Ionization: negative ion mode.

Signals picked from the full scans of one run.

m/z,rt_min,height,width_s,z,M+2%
298.798,0.08,1.6e1,6,-,-
217.827,0.14,9.1e0,8,-,-
116.933,0.15,8.1e0,5,-,-
140.900,0.19,1.3e1,9,-,-
401.796,0.19,6.4e0,7,-,-
305.875,0.19,5.5e0,6,-,-
234.878,0.19,4.1e0,8,-,-
129.934,0.19,3.0e0,7,-,-
392.823,0.20,1.1e1,8,-,-
296.797,0.22,9.9e0,11,-,-
188.897,0.22,5.1e0,11,-,-
190.889,0.24,1.1e1,13,-,-
360.714,0.26,9.1e0,7,-,-
409.747,0.26,4.1e0,8,-,-
308.876,0.27,1.1e1,8,-,-
184.895,0.27,8.1e0,11,-,-
429.799,0.27,7.2e0,12,-,-
536.710,0.27,7.1e0,9,-,-
103.922,0.29,5.1e0,9,-,-
406.757,0.29,3.6e0,8,-,-
144.897,0.31,1.8e1,30,-,-
148.899,0.32,1.1e1,10,-,-
303.787,0.34,1.8e1,23,-,-
450.687,0.34,1.0e1,7,-,-
183.017,0.34,5.1e0,7,-,-
192.925,0.34,4.1e0,11,-,-
270.864,0.36,1.4e1,3,-,-
145.898,0.36,1.1e1,28,-,-
217.829,0.37,1.4e1,10,-,-
216.836,0.37,9.1e0,10,-,-
115.922,0.37,8.1e0,16,-,-
441.702,0.37,5.1e0,12,-,-
187.940,0.37,4.1e0,9,-,-
305.791,0.39,2.8e1,7,-,-
392.822,0.39,1.2e1,14,-,-
102.936,0.39,1.0e1,10,-,-
644.547,0.39,5.1e0,7,-,-
352.865,0.41,8.1e0,9,-,-
140.903,0.42,1.3e1,14,-,-
238.869,0.42,9.1e0,9,-,-
188.888,0.42,6.7e0,12,-,-
249.818,0.42,5.1e0,9,-,-
142.896,0.44,1.1e1,21,-,-
299.791,0.44,8.1e0,7,-,-
116.930,0.44,6.1e0,6,-,-
489.774,0.44,3.0e0,9,-,-
308.879,0.46,8.1e0,8,-,-
596.665,0.46,8.1e0,9,-,-
222.827,0.48,1.0e1,9,-,-
304.789,0.49,3.3e1,13,-,-
306.786,0.51,2.6e1,21,-,-
102.951,0.51,1.2e1,4,-,-
186.881,0.51,6.1e0,6,-,-
190.885,0.54,1.2e1,10,-,-
148.902,0.54,1.1e1,8,-,-
429.804,0.54,1.0e1,7,-,-
549.719,0.54,4.1e0,7,-,-
308.789,0.56,2.4e1,28,-,-
116.929,0.56,1.2e1,6,-,-
360.723,0.56,1.1e1,8,-,-
395.846,0.56,3.0e0,13,-,-
610.700,0.56,3.0e0,8,-,-
307.789,0.58,1.8e1,8,-,-
646.663,0.60,5.1e0,5,-,-
247.943,0.63,2.1e1,9,-,-
140.899,0.65,1.2e1,13,-,-
214.835,0.65,1.0e1,11,-,-
616.993,1.00,3.2e1,5,-,-
561.932,1.02,3.0e1,12,-,-
562.925,1.02,2.8e1,6,-,-
403.784,1.04,3.0e1,12,-,-
133.303,1.04,2.4e1,7,-,-
256.896,1.05,3.0e1,11,-,-
694.939,1.05,2.6e1,7,-,-
318.899,1.05,2.3e1,14,-,-
406.785,1.07,2.8e1,4,-,-
262.899,1.07,2.7e1,10,-,-
751.858,1.07,1.9e1,6,-,-
396.929,1.09,2.8e1,8,-,-
345.932,1.09,2.5e1,7,-,-
246.938,1.11,2.2e1,5,-,-
732.918,1.11,1.8e1,6,-,-
315.959,1.12,2.6e1,5,-,-
446.834,1.12,2.0e1,9,-,-
398.791,1.12,1.8e1,9,-,-
143.902,1.12,1.5e1,6,-,-
316.901,1.12,1.4e1,9,-,-
250.947,1.14,3.0e1,21,-,-
405.784,1.14,2.4e1,8,-,-
359.945,1.14,2.1e1,11,-,-
446.920,1.14,1.8e1,7,-,-
435.808,1.21,2.6e1,7,-,-
436.278,1.21,1.6e1,6,-,-
112.987,1.22,2.6e1,12,-,-
173.010,1.22,1.9e1,5,-,-
929.025,1.22,1.4e1,8,-,-
146.897,1.24,1.5e1,4,-,-
765.100,1.28,2.6e1,7,-,-
145.015,1.28,2.0e1,12,-,-
161.896,1.34,3.0e1,19,-,-
452.038,1.34,2.2e1,10,-,-
158.895,1.36,3.2e1,16,-,-
539.955,1.39,2.2e1,5,-,-
246.938,1.41,2.5e1,11,-,-
765.090,1.41,2.0e1,5,-,-
432.961,1.43,2.9e1,5,-,-
164.895,1.43,2.9e1,16,-,-
137.011,1.53,1.7e1,6,-,-
146.901,1.56,1.4e1,5,-,-
247.937,1.58,2.1e1,4,-,-
133.014,1.58,1.3e1,6,-,-
589.904,1.58,1.2e1,7,-,-
452.035,1.60,3.2e1,3,-,-
246.941,1.60,2.9e1,8,-,-
693.879,1.60,2.1e1,6,-,-
1150.367,1.60,9.1e0,7,-,-
633.190,1.62,2.0e1,7,-,-
196.954,1.62,1.6e1,8,-,-
1203.261,1.62,1.0e1,6,-,-
347.945,1.62,7.1e0,8,-,-
170.925,1.63,2.6e1,8,-,-
355.946,1.63,2.5e1,6,-,-
545.821,1.63,1.4e1,6,-,-
154.965,1.65,2.5e1,6,-,-
723.988,1.65,2.4e1,3,-,-
304.942,1.68,1.5e1,6,-,-
504.863,1.68,1.3e1,8,-,-
304.787,1.70,2.4e1,13,-,-
308.784,1.73,1.7e1,8,-,-
146.898,1.73,1.5e1,14,-,-
305.790,1.73,1.5e1,10,-,-
143.901,1.75,1.1e1,10,-,-
248.943,1.77,2.8e1,5,-,-
422.023,1.77,2.6e1,8,-,-
540.057,1.77,2.5e1,6,-,-
436.860,1.85,2.9e1,5,-,-
1620.539,1.85,2.8e1,5,-,-
306.078,1.85,2.6e1,8,-,-
739.028,1.85,2.1e1,7,-,-
246.944,1.90,2.5e1,10,-,-
907.118,1.90,2.0e1,8,-,-
887.102,1.94,3.2e1,9,-,-
571.945,1.94,2.7e1,6,-,-
422.016,1.94,1.6e1,10,-,-
625.992,1.96,2.1e1,8,-,-
116.928,1.96,8.7e0,11,-,-
137.009,1.97,1.9e1,15,-,-
158.892,2.04,3.0e1,16,-,-
768.105,2.04,1.5e1,6,-,-
895.267,2.06,2.1e1,7,-,-
1113.314,2.06,1.9e1,3,-,-
190.891,2.07,7.9e0,10,-,-
308.782,2.09,1.3e1,8,-,-
103.923,2.09,4.1e0,7,-,-
422.030,2.11,1.1e1,7,-,-
780.259,2.13,3.0e1,6,-,-
144.897,2.13,1.7e1,14,-,-
306.791,2.14,1.5e1,10,-,-
236.870,2.16,8.1e0,10,-,-
763.218,2.18,9.1e0,7,-,-
250.944,2.19,3.2e1,49,-,-
805.228,2.19,2.8e1,4,-,-
237.872,2.19,7.1e0,11,-,-
116.928,2.19,6.1e0,7,-,-
250.947,2.21,2.4e1,10,-,-
103.920,2.21,4.1e0,9,-,-
248.943,2.23,3.2e1,17,-,-
140.900,2.23,1.7e1,19,-,-
302.787,2.24,2.1e1,12,-,-
303.790,2.24,1.5e1,11,-,-
148.901,2.26,1.1e1,17,-,-
270.864,2.26,1.0e1,8,-,-
242.869,2.28,6.7e0,17,-,-
344.868,2.31,1.3e1,7,-,-
187.884,2.33,8.1e0,7,-,-
304.789,2.35,2.3e1,24,-,-
480.049,2.35,1.3e1,5,-,-
143.904,2.38,1.8e1,11,-,-
341.100,2.38,1.7e1,7,-,-
148.906,2.38,1.1e1,7,-,-
240.866,2.38,1.0e1,6,-,-
246.935,2.40,2.6e1,11,-,-
247.939,2.40,1.2e1,7,-,-
142.899,2.40,1.0e1,17,-,-
148.901,2.45,1.4e1,4,-,-
116.930,2.45,9.1e0,18,-,-
115.922,2.45,5.1e0,5,-,-
143.899,2.47,1.7e1,44,-,-
306.789,2.50,2.0e1,11,-,-
144.895,2.50,1.5e1,12,-,-
248.940,2.52,3.2e1,19,-,-
137.011,2.57,2.0e1,17,-,-
422.032,2.57,1.6e1,8,-,-
142.897,2.64,8.1e0,11,-,-
146.898,2.65,3.0e1,21,-,-
246.936,2.69,2.9e1,13,-,-
306.780,2.69,1.6e1,7,-,-
188.886,2.69,8.1e0,6,-,-
438.046,2.70,1.5e1,9,-,-
304.788,2.75,2.2e1,11,-,-
